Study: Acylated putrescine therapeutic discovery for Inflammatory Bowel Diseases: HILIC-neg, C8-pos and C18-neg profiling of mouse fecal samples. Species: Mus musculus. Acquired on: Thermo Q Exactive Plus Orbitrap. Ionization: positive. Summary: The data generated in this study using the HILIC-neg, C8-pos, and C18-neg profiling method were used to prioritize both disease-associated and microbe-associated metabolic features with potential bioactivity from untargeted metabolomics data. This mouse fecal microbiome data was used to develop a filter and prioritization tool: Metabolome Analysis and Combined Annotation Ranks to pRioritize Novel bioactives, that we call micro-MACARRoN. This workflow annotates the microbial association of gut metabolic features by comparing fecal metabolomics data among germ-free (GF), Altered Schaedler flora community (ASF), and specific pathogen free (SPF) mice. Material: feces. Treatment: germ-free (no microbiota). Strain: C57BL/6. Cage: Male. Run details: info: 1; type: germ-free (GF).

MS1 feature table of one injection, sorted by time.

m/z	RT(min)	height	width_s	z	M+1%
423.064	0.60	2.1e5	2	-	-
570.212	0.60	1.9e5	2	-	-
313.137	0.60	1.9e5	5	-	-
314.121	0.60	1.8e5	4	-	-
747.169	0.60	1.7e5	3	-	-
437.127	0.60	5.8e5	5	-	-
258.131	0.60	2.6e5	4	-	-
289.091	0.60	2.1e5	6	-	-
492.192	0.60	1.9e5	5	-	-
343.090	0.60	1.7e5	3	-	-
305.134	0.61	4.2e5	5	-	-
432.172	0.61	1.7e5	5	-	-
242.102	0.61	2.2e5	6	-	-
272.113	0.61	2.0e5	6	-	-
382.234	0.61	2.0e5	5	-	-
446.152	0.61	1.8e5	4	-	-
620.239	0.61	1.8e5	4	-	-
327.095	0.61	4.1e5	4	-	-
313.176	0.61	3.4e5	4	-	-
334.176	0.61	3.3e5	7	-	-
246.134	0.61	3.1e5	9	-	-
487.166	0.61	2.8e5	5	-	-
267.059	0.61	2.7e5	4	-	-
303.119	0.61	2.6e5	7	-	-
314.084	0.61	2.4e5	3	-	-
359.181	0.61	2.3e5	6	-	-
280.202	0.61	2.2e5	3	-	-
264.095	0.61	1.9e5	3	-	-
296.149	0.61	1.7e5	4	-	-
289.139	0.62	6.3e5	7	-	-
244.079	0.62	5.6e5	5	-	-
269.150	0.62	4.2e5	6	-	-
274.092	0.62	3.8e5	5	-	-
275.075	0.62	3.3e5	4	-	-
337.176	0.62	2.8e5	8	-	-
315.171	0.62	2.7e5	3	-	-
291.163	0.62	2.4e5	2	-	-
283.140	0.62	2.0e5	5	-	-
226.108	0.62	1.9e5	5	-	-
237.135	0.62	1.7e5	5	-	-
